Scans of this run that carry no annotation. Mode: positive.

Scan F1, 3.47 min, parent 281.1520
[
107.050[100.0],
187.111[98.2],
133.063[68.7],
161.093[47.8],
147.060[47.4],
263.164[37.1],
188.106[35.4],
137.034[31.3],
133.102[30.2],
165.050[27.5]
]

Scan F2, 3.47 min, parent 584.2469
[
268.079[100.0],
267.154[42.4],
584.255[31.2],
337.095[30.6],
286.094[21.7],
181.126[19.6],
283.152[17.2],
134.071[16.5],
581.329[15.2],
170.121[14.7]
]

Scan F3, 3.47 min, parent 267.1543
[
251.074[100.0],
221.117[88.8],
91.045[68.7],
191.124[68.7],
237.045[68.7],
250.147[66.2],
265.258[63.8],
111.067[62.5],
249.154[62.5],
163.112[61.3]
]

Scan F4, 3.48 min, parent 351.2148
[
349.199[100.0],
349.159[86.5],
217.129[46.1],
333.216[38.6],
335.149[34.4],
196.989[31.6],
256.067[29.8],
223.089[27.9],
244.079[25.1],
151.092[24.7]
]

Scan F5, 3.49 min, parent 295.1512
[
215.022[100.0],
183.104[96.5],
153.076[83.7],
211.097[83.7],
251.160[81.4],
277.082[79.1],
109.104[75.6],
191.132[69.8],
267.076[67.5],
279.235[67.5]
]

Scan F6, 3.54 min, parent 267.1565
[
267.155[100.0],
169.050[11.3],
265.147[9.5],
161.094[9.1],
123.041[8.3],
203.149[8.1],
183.103[7.3],
251.174[7.3],
249.155[6.9],
212.989[6.6]
]

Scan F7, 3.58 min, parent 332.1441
[
149.060[100.0],
332.148[20.1],
258.194[14.6],
271.097[13.9],
311.046[13.1],
314.148[13.1],
189.106[12.1],
195.095[11.6],
315.167[11.4],
205.161[10.8]
]

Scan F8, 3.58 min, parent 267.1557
[
267.153[100.0],
163.108[9.6],
181.124[8.8],
231.171[8.7],
97.061[8.6],
250.104[8.6],
248.180[8.3],
113.001[7.9],
95.088[7.8],
177.133[7.6]
]

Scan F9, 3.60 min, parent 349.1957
[
349.197[100.0],
347.204[16.4],
313.150[13.3],
211.123[10.0],
127.043[9.9],
185.101[9.9],
347.169[9.2],
109.100[7.5],
267.034[7.1],
251.095[7.0]
]

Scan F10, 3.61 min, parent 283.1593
[
107.047[100.0],
217.038[53.5],
281.147[50.7],
281.225[40.8],
160.085[36.6],
265.185[34.3],
197.058[33.8],
283.160[32.4],
157.071[31.4],
225.046[29.6]
]

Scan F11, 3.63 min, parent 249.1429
[
249.142[100.0],
231.113[18.9],
232.177[16.7],
119.076[15.6],
240.944[11.7],
169.085[11.1]
]

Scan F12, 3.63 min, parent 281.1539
[
263.221[100.0],
212.082[91.8],
265.245[80.6],
149.069[74.5],
181.163[70.4],
197.105[65.3],
153.053[52.0],
165.073[52.0],
193.080[52.0],
259.137[52.0]
]

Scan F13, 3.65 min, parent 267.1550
[
265.146[100.0],
193.122[95.1],
189.165[67.8],
123.089[55.4],
249.193[47.1],
173.130[43.8],
237.142[42.2],
161.094[41.3],
203.172[39.7],
250.111[37.2]
]

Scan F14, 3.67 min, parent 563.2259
[
337.103[100.0],
249.107[43.0],
250.110[15.9],
338.116[15.8],
249.140[11.1],
337.187[5.5],
365.139[4.2],
339.188[3.4],
365.114[3.4],
251.116[3.3]
]

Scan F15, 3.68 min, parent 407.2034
[
407.203[100.0],
251.122[44.9],
293.139[39.0],
257.023[27.2],
405.186[24.4],
405.224[24.2],
257.137[19.7],
405.156[19.4],
235.097[18.8],
309.092[18.8]
]

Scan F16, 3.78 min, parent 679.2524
[
365.133[100.0],
337.104[62.7],
366.138[25.1],
338.095[7.6],
351.206[5.9],
335.183[5.5],
365.198[5.2],
367.122[4.6],
363.174[3.9],
339.096[3.1]
]

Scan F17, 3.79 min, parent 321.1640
[
321.162[100.0],
319.145[23.4],
125.022[16.5],
161.135[15.1],
95.080[14.7],
97.106[14.3],
165.057[13.2],
304.219[13.2],
267.141[12.5],
101.948[12.3]
]

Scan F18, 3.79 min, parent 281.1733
[
245.148[100.0],
177.089[59.7],
263.161[58.4],
145.020[47.0],
195.106[45.0],
189.090[44.3],
97.066[40.3],
221.232[37.6],
267.156[36.2],
155.109[34.9]
]

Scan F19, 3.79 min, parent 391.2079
[
391.207[100.0],
389.193[48.6],
233.065[31.4],
267.050[24.5],
289.122[20.2],
337.216[20.2],
317.102[19.9],
148.858[19.3],
181.087[19.3],
175.142[19.0]
]

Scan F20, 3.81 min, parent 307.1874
[
271.133[100.0],
291.203[95.6],
169.097[88.2],
183.107[88.2],
109.101[86.8],
206.031[85.3],
257.107[85.3],
192.029[82.4],
289.180[82.4],
163.077[80.9]
]

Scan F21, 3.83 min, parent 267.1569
[
267.154[100.0],
250.152[9.1],
205.137[8.9],
205.188[8.8],
221.174[8.3],
226.086[8.2],
161.959[8.1],
167.141[7.9],
209.120[7.9],
147.085[7.6]
]

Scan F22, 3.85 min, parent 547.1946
[
337.105[100.0],
338.109[27.5],
233.080[23.4],
89.063[4.2],
337.002[3.9],
183.143[3.6],
305.161[3.1],
339.122[3.1],
392.172[3.1],
225.042[2.9]
]

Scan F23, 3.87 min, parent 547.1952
[
337.105[100.0],
338.108[26.3],
233.077[10.7],
339.115[9.0],
335.187[6.4],
261.113[4.6],
135.043[3.8],
314.161[3.5],
336.997[3.5],
209.118[3.2]
]

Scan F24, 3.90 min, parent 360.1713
[
163.077[100.0],
342.141[23.0],
323.150[17.5],
272.091[14.3],
109.100[12.8],
340.180[11.7],
173.073[11.5],
187.113[11.0],
95.086[10.8],
209.114[9.7]
]

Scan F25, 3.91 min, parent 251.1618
[
251.163[100.0],
233.141[19.2],
233.161[18.0],
147.123[11.8],
233.103[11.2],
191.098[10.4],
211.058[10.1],
228.106[9.3],
245.107[8.7],
175.086[6.8]
]

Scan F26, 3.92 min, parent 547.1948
[
337.107[100.0],
338.117[17.7],
261.106[13.7],
338.090[12.3],
233.072[9.3],
307.151[5.1],
293.204[4.5],
338.047[4.4],
162.070[4.2],
309.164[4.0]
]

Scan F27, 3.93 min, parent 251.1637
[
251.161[100.0],
245.103[14.6],
209.071[9.5],
234.147[9.5],
206.131[7.6],
234.135[7.6],
171.111[7.4]
]

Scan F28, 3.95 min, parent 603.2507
[
365.135[100.0],
366.139[21.9],
261.107[16.3],
337.095[7.2],
363.179[7.2],
366.097[6.5],
364.186[6.2],
351.209[5.9],
367.171[5.9],
180.002[5.7]
]

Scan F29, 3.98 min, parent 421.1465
[
421.145[100.0],
419.237[54.1],
267.153[17.6],
419.154[17.5],
401.180[13.2],
401.208[12.6],
403.247[12.3],
281.080[11.2],
311.082[11.2],
149.064[11.1]
]

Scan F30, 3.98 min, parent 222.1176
[
95.085[100.0],
130.975[95.0],
81.068[83.1],
176.148[83.1],
149.011[79.7],
216.956[78.0],
205.133[76.3],
165.085[69.5],
217.082[49.2]
]

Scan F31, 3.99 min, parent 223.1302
[
223.131[100.0],
200.985[11.3],
172.072[10.1],
167.029[9.9],
190.058[9.7],
163.075[8.6],
105.038[7.4],
95.088[5.2]
]

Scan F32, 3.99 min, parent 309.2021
[
309.202[100.0],
291.199[27.4],
293.190[27.4],
273.186[17.7],
307.179[15.8],
173.104[10.3],
275.203[10.2],
121.032[9.9],
189.112[9.4],
115.113[8.8]
]

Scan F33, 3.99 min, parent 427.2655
[
427.265[100.0],
425.248[11.2],
153.141[6.5],
403.159[6.3],
324.175[6.3],
373.252[6.3],
341.162[6.0],
125.101[5.9],
249.182[5.8],
425.215[5.8]
]

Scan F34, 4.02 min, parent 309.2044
[
309.201[100.0],
307.190[37.7],
291.195[33.3],
291.173[27.7],
226.110[27.1],
189.111[26.4],
127.069[26.1],
290.173[24.8],
307.136[24.8],
189.131[24.2]
]

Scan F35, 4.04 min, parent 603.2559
[
365.133[100.0],
261.110[31.6],
366.139[19.2],
262.118[4.9],
363.176[3.5],
367.151[3.5],
337.104[2.4]
]

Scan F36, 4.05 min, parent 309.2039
[
293.214[100.0],
291.191[86.5],
307.191[64.2],
273.185[61.8],
223.130[58.6],
307.170[56.2],
250.176[41.4],
278.067[40.1],
193.032[39.5],
178.129[38.9]
]

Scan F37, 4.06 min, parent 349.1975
[
349.199[100.0],
163.077[3.5],
295.206[3.4],
347.163[3.1],
239.104[2.7],
101.060[2.5],
193.079[2.5],
222.155[2.4],
185.097[2.3],
226.153[2.3]
]

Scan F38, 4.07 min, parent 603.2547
[
365.133[100.0],
261.109[22.9],
366.139[22.0],
261.069[7.9],
365.034[5.4],
262.109[5.3],
367.145[4.2],
337.113[3.4],
287.070[3.2],
289.149[3.1]
]

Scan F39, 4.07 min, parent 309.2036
[
291.198[100.0],
205.126[69.4],
134.059[37.3],
223.146[37.3],
160.991[35.7],
133.071[34.7],
123.081[33.2],
93.074[32.6],
211.120[32.1],
251.146[32.1]
]

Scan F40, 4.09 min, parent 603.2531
[
365.135[100.0],
261.108[28.7],
366.136[27.4],
367.207[5.4],
365.191[5.0],
365.037[4.5],
262.116[3.8],
262.102[3.7],
368.180[2.6],
363.176[2.1]
]

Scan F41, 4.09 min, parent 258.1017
[
215.023[100.0],
197.014[69.8],
160.990[42.6],
258.098[39.6],
164.082[33.9],
196.992[33.5],
163.071[26.9],
105.030[21.4],
240.132[21.2],
241.134[19.4]
]

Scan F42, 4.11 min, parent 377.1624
[
258.102[100.0],
149.057[48.7],
160.989[45.2],
314.089[42.5],
205.083[32.1],
359.227[30.5],
375.172[27.8],
269.109[26.6],
215.021[26.2],
176.096[25.9]
]

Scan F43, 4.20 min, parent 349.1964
[
347.183[100.0],
211.124[72.6],
293.209[53.1],
294.212[37.5],
139.111[34.3],
347.120[34.3],
312.222[33.1],
347.216[31.0],
136.075[29.8],
331.218[29.0]
]

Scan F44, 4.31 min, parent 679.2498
[
365.133[100.0],
337.102[45.5],
366.141[27.4],
338.106[16.9],
366.100[4.4],
339.116[3.8],
365.192[3.2],
367.148[3.2],
337.015[3.1],
335.168[2.6]
]

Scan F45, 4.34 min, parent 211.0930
[
149.061[100.0],
105.037[49.3],
149.035[21.0],
150.056[11.6],
170.063[11.2],
193.120[9.1],
149.014[8.1],
174.097[7.6],
89.059[6.5],
157.107[6.5]
]

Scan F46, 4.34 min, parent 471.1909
[
261.108[100.0],
469.231[21.5],
301.101[20.2],
245.058[16.6],
191.064[12.8],
227.062[12.8],
193.092[11.5],
227.044[11.4],
262.115[11.1],
193.059[10.8]
]

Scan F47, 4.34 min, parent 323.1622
[
323.164[100.0],
307.192[33.6],
321.176[33.6],
289.175[23.9],
109.107[19.4],
259.178[19.1],
181.063[18.5],
283.152[17.6],
125.044[16.1],
129.085[15.8]
]

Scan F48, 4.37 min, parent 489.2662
[
471.254[100.0],
181.125[78.6],
227.128[68.7],
233.080[47.6],
453.237[44.6],
346.207[40.3],
201.047[37.8],
261.085[35.2],
283.153[31.8],
333.182[30.5]
]

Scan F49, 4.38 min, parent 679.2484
[
365.134[100.0],
337.099[49.7],
351.215[29.5],
353.229[26.2],
366.138[24.3],
338.106[9.4],
352.220[5.7],
335.188[4.8],
367.206[4.6],
367.143[4.5]
]

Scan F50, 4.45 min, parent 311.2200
[
293.203[100.0],
311.218[92.2],
275.203[58.5],
195.141[31.9],
275.161[31.6],
309.131[31.6],
293.158[24.6],
109.102[24.1],
159.128[24.1],
189.087[22.3]
]

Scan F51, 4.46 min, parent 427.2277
[
411.243[100.0],
425.246[87.4],
193.123[69.3],
93.074[65.3],
221.078[62.2],
119.063[60.6],
268.996[53.5],
199.059[51.9],
389.270[51.2],
233.083[50.4]
]

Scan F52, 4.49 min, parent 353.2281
[
353.225[100.0],
351.213[43.9],
351.175[17.3],
159.118[5.9],
293.177[5.7],
145.012[5.6],
325.113[5.4],
335.215[5.2],
97.098[5.1],
334.322[5.1]
]

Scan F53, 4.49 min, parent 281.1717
[
281.172[100.0],
263.170[13.4],
265.243[13.2],
167.100[10.3],
245.158[8.9],
135.124[7.7],
125.063[7.0],
97.064[6.8],
265.164[6.7],
262.996[6.6]
]

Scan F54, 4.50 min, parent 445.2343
[
233.073[100.0],
259.157[92.1],
245.132[61.9],
227.126[51.0],
234.080[36.2],
253.127[35.2],
443.343[34.2],
411.208[29.6],
261.096[27.6],
241.127[27.0]
]

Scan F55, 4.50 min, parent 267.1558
[
167.039[100.0],
97.051[98.0],
249.167[98.0],
210.160[92.3],
265.142[88.4],
263.058[84.6],
193.147[74.9],
249.146[74.9],
231.090[63.4],
141.014[59.6]
]

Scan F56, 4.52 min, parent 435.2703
[
435.268[100.0],
433.249[10.5],
249.149[9.7],
233.085[6.7],
433.211[6.2],
433.183[5.7],
433.150[4.7],
404.218[4.6],
367.155[4.3],
261.044[4.2]
]

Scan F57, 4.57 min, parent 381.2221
[
381.223[100.0],
379.210[35.7],
379.242[32.6],
226.115[24.7],
180.113[23.9],
323.094[23.3],
165.132[22.2],
149.065[21.4],
231.143[20.5],
139.077[19.4]
]

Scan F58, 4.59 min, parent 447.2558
[
149.025[100.0],
149.061[94.7],
445.229[92.9],
429.240[70.7],
241.143[68.8],
447.254[67.3],
227.127[57.9],
193.083[55.3],
105.032[52.6],
411.241[51.9]
]

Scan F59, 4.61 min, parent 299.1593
[
107.049[100.0],
279.234[38.7],
95.084[20.3],
125.099[20.0],
105.034[19.2],
106.023[17.1],
86.067[16.5],
250.142[16.3],
95.059[15.7],
109.100[15.2]
]

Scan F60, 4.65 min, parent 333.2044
[
149.059[100.0],
105.035[32.7],
295.193[20.0],
295.215[19.1],
314.174[16.1],
213.117[13.6],
297.244[13.6],
114.053[11.8],
331.191[11.8],
125.058[11.4]
]

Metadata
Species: Homo sapiens
Acquired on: maXis
Run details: treatment: decomposition of donor body outdoors; material: skin swab; clinical group: deceased; extract: 80% methanol; method: reverse phase C18, positive ESI, maXis II
Title: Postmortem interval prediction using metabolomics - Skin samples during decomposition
